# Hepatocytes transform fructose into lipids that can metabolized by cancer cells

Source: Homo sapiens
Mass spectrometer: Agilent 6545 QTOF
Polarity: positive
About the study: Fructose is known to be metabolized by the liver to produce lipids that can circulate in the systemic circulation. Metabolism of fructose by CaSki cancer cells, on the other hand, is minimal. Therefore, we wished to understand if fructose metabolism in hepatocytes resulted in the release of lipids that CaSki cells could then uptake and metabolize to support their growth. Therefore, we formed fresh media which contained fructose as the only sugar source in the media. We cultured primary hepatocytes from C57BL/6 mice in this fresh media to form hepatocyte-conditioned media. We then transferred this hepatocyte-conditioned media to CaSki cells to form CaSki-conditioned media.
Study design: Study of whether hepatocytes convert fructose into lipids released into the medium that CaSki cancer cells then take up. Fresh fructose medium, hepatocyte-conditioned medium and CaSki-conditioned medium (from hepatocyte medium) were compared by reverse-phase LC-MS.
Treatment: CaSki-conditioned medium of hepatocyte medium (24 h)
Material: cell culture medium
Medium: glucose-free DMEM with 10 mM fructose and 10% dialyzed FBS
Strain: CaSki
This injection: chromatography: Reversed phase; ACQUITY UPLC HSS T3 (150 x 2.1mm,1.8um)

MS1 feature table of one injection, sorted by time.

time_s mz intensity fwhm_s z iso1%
493 298.3 4.5e2 11 - -
493 1012.7 3.9e2 9 - -
494 336.3 4.6e2 7 - -
494 376.3 3.1e2 4 - -
494 610.8 4.0e2 10 - -
495 441.4 4.0e2 7 - -
496 760.5 4.7e2 92 - -
496 936.6 3.3e2 3 - -
498 908.6 2.6e2 2 - -
499 484.4 4.1e2 5 - -
501 1012.7 3.0e2 5 - -
502 473.4 4.5e2 8 - -
503 236.9 3.6e2 5 - -
506 434.8 3.7e2 52 - -
508 528.4 3.9e2 5 - -
509 265.3 2.4e2 4 - -
510 473.4 4.1e2 5 - -
510 236.9 2.6e2 4 - -
511 572.4 3.8e2 23 - -
511 667.5 3.6e2 5 - -
511 484.4 3.0e2 3 - -
514 716.4 3.6e2 12 - -
514 1188.7 3.1e2 5 - -
514 456.8 3.5e2 8 - -
515 1166.7 3.3e2 11 - -
516 660.8 5.3e2 34 - -
517 645.5 4.2e2 7 - -
518 214.9 3.7e2 14 - -
518 236.9 3.3e2 3 - -
518 610.8 3.2e2 10 - -
519 908.6 3.0e2 5 - -
519 892.5 3.2e2 5 - -
519 265.3 2.6e2 7 - -
520 660.5 3.1e2 7 - -
522 434.8 4.9e2 16 - -
522 623.5 4.3e2 6 - -
522 624.0 2.5e2 7 - -
524 1012.7 3.2e2 4 - -
526 632.8 3.9e2 8 - -
526 528.4 3.2e2 9 - -
526 398.4 4.6e2 19 - -
526 588.8 3.1e2 6 - -
527 601.4 4.8e2 10 - -
527 820.5 3.1e2 5 - -
527 430.4 2.6e2 2 - -
528 456.8 2.7e2 4 - -
528 858.7 2.7e2 3 - -
530 484.4 3.4e2 9 - -
531 616.5 2.7e2 5 - -
531 610.8 3.9e2 13 - -
532 579.4 3.9e2 7 - -
532 660.5 2.7e2 8 - -
533 1166.7 4.1e2 20 - -
533 716.4 4.0e2 21 - -
533 257.3 4.5e2 36 - -
534 579.9 3.9e2 5 - -
534 221.2 5.5e2 6 - -
534 266.2 4.7e2 6 - -
535 1012.7 3.8e2 9 - -
535 209.2 3.8e2 5 - -
535 165.2 3.4e2 3 - -
535 425.3 3.9e2 2 - -
536 431.4 5.6e2 9 - -
536 227.2 4.5e2 6 - -
536 820.5 2.6e2 5 - -
537 1122.7 3.5e2 11 - -
537 616.5 3.2e2 10 - -
539 588.8 2.6e2 3 - -
539 257.3 3.7e2 12 - -
540 236.9 3.2e2 6 - -
543 572.4 3.7e2 19 - -
543 632.8 2.9e2 10 - -
545 535.4 4.6e2 4 - -
545 716.4 3.8e2 5 - -
545 574.4 3.8e2 6 - -
545 529.4 4.9e2 6 - -
545 936.6 2.5e2 3 - -
546 1122.7 3.4e2 3 - -
546 660.8 5.1e2 24 - -
546 848.5 4.4e2 99 - -
547 858.7 3.1e2 3 - -
549 236.9 3.1e2 4 - -
549 1122.7 3.3e2 14 - -
551 610.8 3.9e2 17 - -
551 412.9 4.4e2 38 - -
551 456.8 4.2e2 28 - -
552 513.4 3.9e2 5 - -
553 588.8 2.8e2 6 - -
553 616.5 2.9e2 5 - -
554 214.9 4.1e2 9 - -
554 672.4 2.5e2 3 - -
555 836.8 4.8e2 74 - -
555 892.5 4.1e2 23 - -
555 716.4 3.9e2 41 - -
558 1188.7 2.7e2 3 - -
559 265.3 3.5e2 4 - -
560 700.4 2.9e2 4 - -
562 528.4 3.4e2 9 - -
562 1166.7 2.8e2 10 - -
564 572.4 3.1e2 4 - -
566 257.3 4.2e2 9 - -
566 226.2 5.0e2 7 - -
566 760.5 4.1e2 55 - -
566 209.2 3.7e2 4 - -
567 266.2 4.8e2 7 - -
568 227.2 3.9e2 3 - -
568 858.7 3.0e2 2 - -
568 181.2 3.9e2 5 - -
569 211.2 5.5e2 7 - -
569 725.5 2.9e2 5 - -
571 540.3 4.9e2 5 - -
573 724.4 4.2e2 5 - -
573 1144.7 4.0e2 27 - -
573 456.8 2.9e2 6 - -
573 1012.7 4.0e2 60 - -
574 610.8 4.7e2 20 - -
574 1122.7 2.7e2 7 - -
575 572.4 3.7e2 17 - -
575 726.8 3.2e2 3 - -
576 214.9 2.9e2 5 - -
576 682.8 3.4e2 13 - -
577 703.5 3.5e2 5 - -
578 748.8 5.7e2 2 - -
579 704.0 2.8e2 3 - -
580 704.5 3.6e2 20 - -
580 858.7 3.3e2 4 - -
581 726.8 3.1e2 7 - -
582 632.8 3.3e2 7 - -
582 892.5 3.6e2 22 - -
583 788.6 3.4e2 3 - -
583 1166.7 2.5e2 3 - -
583 637.5 3.4e2 5 - -
584 484.4 3.2e2 5 - -
585 334.3 4.9e2 6 - -
585 659.4 3.8e2 5 - -
585 924.8 2.8e2 8 - -
586 660.5 3.5e2 22 - -
586 660.8 4.9e2 34 - -
586 434.8 4.0e2 54 - -
587 738.4 5.7e2 6 - -
587 456.8 3.3e2 8 - -
587 408.3 3.2e2 3 - -
587 236.9 3.0e2 4 - -
587 704.0 2.5e2 4 - -
588 610.8 3.2e2 17 - -
592 257.3 3.2e2 8 - -
593 682.8 3.0e2 2 - -
594 236.9 3.9e2 5 - -
595 858.7 3.5e2 10 - -
595 660.5 3.5e2 2 - -
595 1144.7 3.2e2 11 - -
598 632.8 3.7e2 3 - -
599 892.5 3.7e2 13 - -
600 716.4 3.1e2 11 - -
601 456.8 3.6e2 25 - -
601 682.8 3.4e2 8 - -
601 1034.7 2.4e2 5 - -
602 748.8 5.4e2 7 - -
602 484.4 3.5e2 22 - -
602 214.9 3.1e2 14 - -
603 638.0 2.8e2 3 - -
605 703.5 3.3e2 21 - -
610 725.5 3.2e2 7 - -
610 864.5 2.4e2 3 - -
610 748.8 5.2e2 6 - -
610 257.3 4.7e2 10 - -
610 682.7 3.2e2 5 - -
611 924.8 3.5e2 4 - -
611 278.2 3.4e2 5 - -
611 1122.7 3.3e2 6 - -
611 458.4 3.1e2 5 - -
611 214.9 3.6e2 13 - -
611 224.9 3.4e2 6 - -
611 1144.7 3.4e2 21 - -
611 1034.7 3.2e2 4 - -
612 632.8 3.2e2 13 - -
612 682.0 2.9e2 6 - -
612 236.9 4.2e2 20 - -
612 262.3 3.5e2 5 - -
613 301.2 5.0e2 7 - -
613 726.8 2.5e2 5 - -
614 434.8 4.4e2 43 - -
614 302.2 4.0e2 6 - -
614 892.5 3.2e2 18 - -
615 1188.7 3.4e2 2 - -
615 565.6 3.3e2 3 - -
615 1166.7 3.2e2 8 - -
615 747.5 5.2e2 8 - -
615 306.3 4.2e2 4 - -
616 265.3 4.2e2 7 - -
616 228.2 3.7e2 8 - -
616 523.3 3.0e2 4 - -
616 1012.7 3.5e2 21 - -
616 281.3 3.2e2 9 - -
617 748.0 3.4e2 6 - -
618 704.0 3.0e2 2 - -
621 412.9 5.3e2 46 - -
621 456.8 3.2e2 7 - -
622 725.5 5.6e2 13 - -
622 571.9 3.2e2 6 - -
